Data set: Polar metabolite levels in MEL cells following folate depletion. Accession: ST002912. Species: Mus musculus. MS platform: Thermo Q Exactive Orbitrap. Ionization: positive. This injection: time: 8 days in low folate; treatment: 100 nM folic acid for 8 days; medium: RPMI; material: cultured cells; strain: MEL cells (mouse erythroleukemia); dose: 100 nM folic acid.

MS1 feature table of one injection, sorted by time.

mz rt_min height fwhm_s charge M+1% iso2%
128.071 4.11 1.1e5 45 - - -
180.102 4.11 9.8e4 37 - - -
296.135 4.11 7.7e4 18 - - -
158.137 4.11 7.1e4 58 - - -
203.103 4.13 3.9e5 41 - - -
227.102 4.13 9.2e4 66 - - -
74.060 4.13 7.5e4 35 - - -
349.208 4.13 6.6e4 35 - - -
137.082 4.16 3.0e5 7 - - -
154.097 4.16 1.7e5 9 - - -
98.071 4.16 1.5e5 9 - - -
279.155 4.16 1.5e5 19 - - -
163.098 4.16 1.3e5 10 - - -
136.087 4.16 1.3e5 7 - - -
179.093 4.16 1.2e5 7 - - -
193.108 4.16 1.2e5 7 - - -
170.092 4.16 1.1e5 19 - - -
152.082 4.16 1.1e5 15 - - -
101.071 4.16 1.0e5 9 - - -
149.082 4.16 9.7e4 6 - - -
156.077 4.16 9.6e4 6 - - -
204.087 4.16 9.5e4 116 - - -
167.093 4.16 8.7e4 9 - - -
157.097 4.16 7.8e4 29 - - -
175.098 4.16 6.8e4 7 - - -
251.077 4.18 2.1e5 15 - - -
275.123 4.20 1.7e5 29 - - -
249.061 4.20 8.6e4 15 - - -
152.057 4.23 3.3e5 23 - - -
258.108 4.25 2.1e5 19 - - -
112.050 4.25 1.4e5 23 - - -
144.065 4.25 6.7e4 34 - - -
112.076 4.25 6.3e4 16 - - -
295.149 4.26 4.4e5 18 1 9 -
264.144 4.26 2.5e5 36 - - -
180.065 4.28 2.6e5 29 - - -
189.123 4.28 1.2e5 92 - - -
140.057 4.28 8.7e4 13 - - -
246.133 4.30 1.0e5 136 - - -
201.087 4.30 9.2e4 20 - - -
219.134 4.30 7.3e4 37 - - -
155.081 4.33 1.6e5 34 - - -
178.107 4.33 1.4e5 25 - - -
570.457 4.33 6.3e4 29 - - -
174.076 4.35 1.4e5 36 - - -
397.378 4.35 8.0e4 56 - - -
191.048 4.37 6.2e5 35 - - -
175.108 4.37 1.8e5 18 - - -
148.982 4.37 1.1e5 19 - - -
90.055 4.37 8.6e4 49 - - -
149.082 4.37 7.8e4 10 - - -
152.082 4.37 6.2e4 19 - - -
170.117 4.37 6.0e4 20 - - -
130.050 4.40 2.5e5 19 - - -
160.097 4.40 1.5e5 25 - - -
137.065 4.40 8.9e4 26 - - -
154.097 4.40 7.6e4 9 - - -
136.087 4.40 7.5e4 9 - - -
200.128 4.40 6.3e4 26 - - -
260.160 4.40 6.4e4 25 - - -
763.593 4.42 6.1e4 19 - - -
243.103 4.45 8.8e4 31 - - -
184.097 4.47 1.1e5 46 - - -
223.108 4.47 8.2e4 16 - - -
416.050 4.47 8.1e4 154 - - -
730.537 4.47 7.2e4 6 - - -
73.076 4.50 1.6e5 7 - - -
217.082 4.50 1.5e5 20 - - -
291.155 4.50 1.2e5 35 - - -
98.071 4.50 9.2e4 6 - - -
196.060 4.50 8.7e4 31 - - -
425.931 4.50 7.1e4 9 - - -
311.269 4.50 6.7e4 92 - - -
173.128 4.50 6.3e4 12 - - -
250.051 4.50 6.2e4 6 - - -
112.039 4.50 6.0e4 16 - - -
270.097 4.50 5.7e4 7 - - -
242.100 4.52 7.9e5 42 - - -
134.027 4.52 7.8e5 26 - - -
180.087 4.52 3.9e5 20 - - -
138.034 4.52 3.4e5 26 - - -
368.153 4.52 7.6e4 37 - - -
178.053 4.52 6.9e4 7 - - -
369.149 4.52 2.5e5 38 - - -
291.172 4.52 1.3e5 29 - - -
290.153 4.54 6.4e5 35 - - -
235.129 4.54 5.6e5 16 - - -
298.114 4.54 2.9e5 32 1 14 -
178.072 4.54 1.8e5 23 - - -
242.222 4.54 1.2e5 71 - - -
324.091 4.54 1.0e5 33 - - -
162.076 4.54 9.8e4 26 - - -
570.457 4.54 9.0e4 10 - - -
794.604 4.54 7.3e4 15 - - -
190.126 4.54 7.1e4 26 - - -
361.208 4.54 7.1e4 23 - - -
316.150 4.54 7.0e4 41 - - -
383.217 4.54 6.1e4 7 - - -
142.086 4.54 5.8e4 7 - - -
117.080 4.57 1.0e5 10 - - -
88.022 4.57 1.0e5 29 - - -
155.107 4.57 8.6e4 70 - - -
115.087 4.57 7.8e4 12 - - -
206.103 4.57 6.3e4 6 - - -
196.083 4.59 5.1e5 20 - - -
148.060 4.59 2.5e5 16 - - -
265.175 4.59 2.3e5 40 - - -
709.515 4.59 1.8e5 226 - - -
302.232 4.59 7.7e4 7 - - -
232.154 4.59 6.0e4 10 - - -
210.133 4.62 7.6e5 19 1 8 -
146.118 4.62 2.0e5 23 - - -
240.071 4.62 2.0e5 29 - - -
282.102 4.62 1.5e5 16 - - -
620.436 4.62 1.1e5 182 - - -
173.092 4.62 1.0e5 22 - - -
648.462 4.62 9.9e4 68 - - -
123.040 4.62 9.7e4 64 - - -
811.667 4.62 8.3e4 6 - - -
770.603 4.62 8.0e4 7 - - -
97.991 4.62 7.9e4 79 - - -
806.568 4.62 7.4e4 12 - - -
186.196 4.62 7.4e4 10 - - -
310.310 4.62 7.2e4 55 - - -
137.046 4.62 6.9e4 10 - - -
159.169 4.62 6.1e4 7 - - -
258.170 4.62 5.9e4 12 - - -
114.066 4.64 6.8e5 16 - - -
166.073 4.64 5.7e5 27 - - -
218.139 4.64 2.8e5 25 - - -
118.082 4.64 2.8e5 17 - - -
234.982 4.64 2.6e5 20 - - -
139.067 4.64 2.3e5 17 - - -
361.173 4.64 2.2e5 19 - - -
162.998 4.64 2.2e5 22 - - -
200.164 4.64 2.1e5 276 - - -
267.077 4.64 9.8e4 39 - - -
100.112 4.64 8.5e4 60 - - -
230.144 4.64 7.8e4 6 - - -
222.149 4.64 7.8e4 19 - - -
355.216 4.64 6.9e4 10 - - -
326.145 4.64 6.5e4 20 - - -
172.097 4.64 6.0e4 9 - - -
146.081 4.64 5.9e4 6 - - -
454.419 4.64 5.8e4 17 1 17 -
814.630 4.64 5.8e4 6 - - -
126.066 4.64 5.7e4 7 - - -
289.055 4.67 6.2e5 23 1 12 -
708.512 4.67 3.5e5 307 - - -
202.107 4.67 2.9e5 42 - - -
336.195 4.67 2.1e5 16 1 28 -
216.142 4.67 2.0e5 23 - - -
227.085 4.67 1.4e5 41 - - -
116.079 4.67 1.4e5 16 - - -
282.982 4.67 8.0e4 26 - - -
405.133 4.67 7.9e4 13 - - -
211.200 4.67 7.7e4 10 - - -
719.576 4.67 6.6e4 7 - - -
550.628 4.67 6.3e4 9 - - -
308.185 4.67 6.0e4 4 - - -
296.258 4.67 6.0e4 16 - - -
246.098 4.69 2.6e5 39 - - -
222.122 4.69 2.0e5 46 - - -
328.173 4.69 1.2e5 16 - - -
335.116 4.69 1.2e5 17 - - -
149.013 4.69 9.7e4 19 - - -
178.972 4.69 9.5e4 10 - - -
238.180 4.69 6.7e4 12 - - -
163.133 4.69 6.6e4 57 - - -
73.076 4.71 3.1e5 6 - - -
267.008 4.71 2.6e5 30 - - -
165.113 4.71 1.7e5 12 - - -
425.931 4.71 9.7e4 4 - - -
250.956 4.71 7.8e4 15 - - -
789.616 4.71 7.6e4 9 - - -
342.160 4.71 6.9e4 9 - - -
244.118 4.71 6.4e4 7 - - -
334.113 4.74 6.9e5 20 - - -
140.082 4.74 3.2e5 7 - - -
112.087 4.74 2.4e5 7 - - -
125.082 4.74 2.0e5 74 - - -
122.071 4.74 1.9e5 9 - - -
237.087 4.74 1.4e5 17 - - -
226.082 4.74 1.4e5 20 - - -
247.091 4.74 1.2e5 42 - - -
236.164 4.74 1.1e5 20 - - -
221.115 4.74 8.9e4 38 - - -
141.066 4.74 6.2e4 6 - - -
193.083 4.76 2.1e5 19 - - -
70.065 4.76 8.9e4 99 - - -
160.152 4.76 8.6e4 105 - - -
533.386 4.76 7.8e4 7 - - -
259.130 4.76 7.2e4 6 - - -
138.066 4.76 6.9e4 6 - - -
176.092 4.76 5.8e4 7 - - -
260.149 4.76 5.8e4 7 - - -
390.203 4.76 5.7e4 4 - - -
166.078 4.79 2.0e5 14 - - -
357.249 4.79 1.7e5 19 - - -
245.026 4.79 1.2e5 32 - - -
378.358 4.79 6.7e4 7 - - -
156.138 4.79 6.4e4 12 - - -
340.258 4.79 6.4e4 7 - - -
614.483 4.79 5.8e4 7 - - -
212.164 4.81 1.1e5 227 - - -
148.025 4.81 8.1e4 66 - - -
184.133 4.81 6.8e4 6 - - -
411.178 4.81 6.2e4 13 - - -
257.222 4.81 6.2e4 7 - - -
312.180 4.81 6.0e4 4 - - -
227.139 4.83 6.5e5 85 - - -
308.043 4.83 1.4e5 4 - - -
272.138 4.83 7.2e4 4 - - -
211.169 4.83 6.6e4 7 - - -
297.165 4.84 2.1e5 19 - - -
103.054 4.86 3.6e5 17 - - -
85.076 4.86 2.6e5 6 - - -
176.104 4.86 2.3e5 13 - - -
178.118 4.86 2.1e5 16 - - -
167.083 4.86 1.6e5 16 - - -
258.074 4.86 1.2e5 14 - - -
114.073 4.86 9.3e4 16 - - -
247.166 4.86 8.6e4 51 - - -
359.204 4.86 6.5e4 12 - - -
159.169 4.86 6.0e4 10 - - -
316.175 4.86 5.8e4 4 - - -
111.081 4.88 3.6e5 19 - - -
210.050 4.88 3.1e5 19 - - -
245.113 4.88 2.9e5 22 - - -
158.090 4.88 2.3e5 17 - - -
420.201 4.88 1.3e5 13 - - -
368.425 4.88 8.1e4 23 - - -
703.574 4.88 7.3e4 16 - - -
260.160 4.88 5.9e4 6 - - -
171.103 4.91 2.2e5 19 - - -
188.068 4.91 1.3e5 13 - - -
783.570 4.91 1.1e5 23 - - -
91.743 4.91 9.8e4 23 - - -
503.420 4.91 8.4e4 7 - - -
774.635 4.91 8.4e4 14 - - -
226.024 4.91 7.4e4 6 - - -
550.629 4.91 6.9e4 17 - - -
410.174 4.91 1.6e5 13 - - -
128.101 4.93 6.9e5 19 - - -
125.071 4.93 5.0e5 23 - - -
149.060 4.93 3.6e5 19 - - -
140.079 4.93 2.9e5 19 - - -
220.077 4.93 2.4e5 19 - - -
166.097 4.93 1.6e5 12 - - -
131.049 4.93 1.5e5 19 - - -
346.160 4.93 1.4e5 32 - - -
127.087 4.93 1.3e5 6 - - -
250.051 4.93 1.3e5 23 - - -
198.095 4.93 1.2e5 9 - - -
101.071 4.93 1.2e5 6 - - -
165.114 4.93 1.1e5 64 - - -
404.217 4.93 1.1e5 12 - - -
166.029 4.93 9.5e4 14 - - -
768.587 4.93 9.1e4 14 - - -
794.604 4.93 8.0e4 9 - - -
774.598 4.93 7.7e4 16 - - -
288.180 4.93 7.5e4 7 - - -
809.586 4.93 7.1e4 7 - - -
166.015 4.93 6.8e4 9 - - -
259.129 4.93 6.4e4 4 - - -
355.368 4.93 6.3e4 7 - - -
260.185 4.93 6.1e4 6 - - -
252.109 4.93 5.7e4 6 - - -
150.076 4.95 3.3e5 26 - - -
169.084 4.95 1.9e5 17 - - -
132.065 4.95 1.5e5 30 - - -
121.078 4.95 7.1e4 6 - - -
70.065 4.95 7.0e4 7 - - -
354.124 4.95 6.3e4 16 - - -
275.232 4.95 6.0e4 4 - - -
251.123 4.98 2.1e5 16 - - -
120.084 4.98 1.2e5 6 - - -
201.087 4.98 1.0e5 46 - - -
122.081 4.98 1.0e5 20 - - -
227.103 4.98 7.5e4 19 - - -
391.218 4.98 7.3e4 29 - - -
290.134 4.98 6.8e4 54 - - -
144.085 4.98 6.3e4 6 - - -
756.552 4.98 6.1e4 7 - - -
242.211 4.98 5.8e4 6 - - -
772.583 4.98 5.7e4 16 - - -
253.117 5.00 2.9e5 19 - - -
308.117 5.00 9.9e4 52 - - -
336.326 5.00 9.6e4 214 - - -
202.035 5.00 9.2e4 56 - - -
390.204 5.00 7.8e4 4 - - -
570.457 5.00 7.5e4 32 - - -
340.268 5.00 5.7e4 36 - - -
269.135 5.01 1.1e5 16 - - -
270.119 5.03 1.8e5 20 - - -
335.192 5.03 1.3e5 36 - - -
246.133 5.03 9.1e4 35 - - -
208.064 5.03 8.6e4 14 - - -
114.066 5.03 8.6e4 16 - - -
184.133 5.03 7.7e4 32 - - -
254.125 5.05 4.4e5 19 - - -
425.930 5.05 9.5e4 4 - - -
238.180 5.05 9.0e4 33 - - -
159.169 5.05 8.0e4 7 - - -
234.144 5.05 7.6e4 36 - - -
112.076 5.05 6.0e4 6 - - -
140.082 5.07 2.2e5 6 - - -
137.082 5.07 1.8e5 7 - - -
112.087 5.07 1.7e5 13 - - -
122.071 5.07 1.5e5 9 - - -
166.097 5.07 1.2e5 61 - - -
125.107 5.07 7.0e4 52 - - -
117.139 5.10 9.8e4 32 - - -
155.056 5.12 1.5e5 28 - - -
144.927 5.12 1.3e5 32 - - -
275.123 5.12 9.2e4 19 - - -
189.073 5.12 8.9e4 17 - - -
744.589 5.12 7.3e4 16 - - -
261.108 5.13 1.2e5 18 - - -
139.098 5.15 6.1e5 22 - - -
212.149 5.15 1.3e5 20 - - -
680.479 5.15 1.1e5 81 1 51 -
145.097 5.15 7.8e4 25 - - -
120.065 5.15 7.0e4 9 - - -
143.040 5.15 6.8e4 19 - - -
180.102 5.17 6.7e4 25 - - -
421.335 5.17 5.8e4 10 - - -
206.066 5.20 1.2e5 111 - - -
155.081 5.20 7.7e4 15 - - -
245.222 5.22 1.1e5 49 - - -
143.154 5.24 4.1e5 272 - - -
182.104 5.24 1.6e5 16 - - -
250.079 5.24 8.2e4 20 - - -
127.123 5.24 7.7e4 17 - - -
148.097 5.24 7.5e4 39 - - -
171.186 5.24 7.1e4 17 - - -
190.126 5.24 6.0e4 16 - - -
455.188 5.27 2.6e5 13 1 17 -
187.120 5.27 2.4e5 15 - - -
263.123 5.27 1.5e5 19 - - -
148.025 5.27 9.2e4 69 - - -
172.097 5.27 8.3e4 30 - - -
265.139 5.27 6.7e4 20 - - -
168.065 5.27 6.7e4 10 - - -
314.269 5.27 5.9e4 9 - - -
160.181 5.27 5.8e4 6 - - -
120.102 5.29 1.5e5 13 - - -
334.222 5.32 7.1e4 26 - - -
240.142 5.34 1.0e5 154 - - -
211.169 5.34 7.2e4 26 - - -
189.087 5.37 1.0e5 43 - - -
164.044 5.37 7.1e4 15 - - -
173.092 5.39 3.2e5 17 - - -
179.067 5.39 9.1e4 23 - - -
123.040 5.39 8.0e4 58 - - -
170.118 5.39 6.5e4 23 - - -
156.077 5.41 9.4e4 30 - - -
101.071 5.41 6.1e4 6 - - -
132.095 5.44 1.7e5 17 - - -
273.157 5.44 1.3e5 12 - - -
100.112 5.44 8.1e4 55 - - -
139.113 5.44 8.0e4 7 - - -
70.065 5.44 7.6e4 54 - - -
286.139 5.44 7.2e4 29 - - -
268.140 5.44 1.2e5 13 - - -
144.102 5.46 1.4e5 23 - - -
85.076 5.46 1.3e5 45 - - -
83.060 5.46 9.8e4 51 - - -
269.211 5.46 9.4e4 25 - - -
770.603 5.46 8.8e4 13 - - -
129.066 5.46 8.6e4 29 - - -
258.108 5.46 8.1e4 14 - - -
254.175 5.46 7.5e4 46 - - -
91.743 5.46 7.5e4 10 - - -
272.138 5.46 7.1e4 14 - - -
142.086 5.46 6.9e4 26 - - -
120.066 5.46 6.2e4 13 - - -
391.219 5.46 6.1e4 23 - - -
277.199 5.49 1.2e5 7 - - -
141.066 5.49 8.0e4 25 - - -
719.576 5.49 6.6e4 16 - - -
152.071 5.49 6.5e4 26 - - -
199.049 5.49 6.3e4 38 - - -
270.074 5.49 6.2e4 14 - - -
209.092 5.51 3.3e5 17 - - -
134.106 5.51 1.9e5 19 - - -
251.981 5.51 1.4e5 7 - - -
236.124 5.51 7.6e4 11 - - -
193.095 5.51 7.2e4 7 - - -
772.583 5.51 6.8e4 12 - - -
323.145 5.51 6.6e4 7 - - -
227.103 5.51 6.4e4 19 - - -
214.099 5.51 6.1e4 9 - - -
369.213 5.51 5.9e4 13 - - -
176.066 5.53 3.1e5 22 - - -
140.126 5.53 2.0e5 249 - - -
810.598 5.53 9.9e4 19 - - -
570.457 5.53 9.2e4 25 - - -
747.572 5.53 7.0e4 12 - - -
156.138 5.53 6.7e4 41 - - -
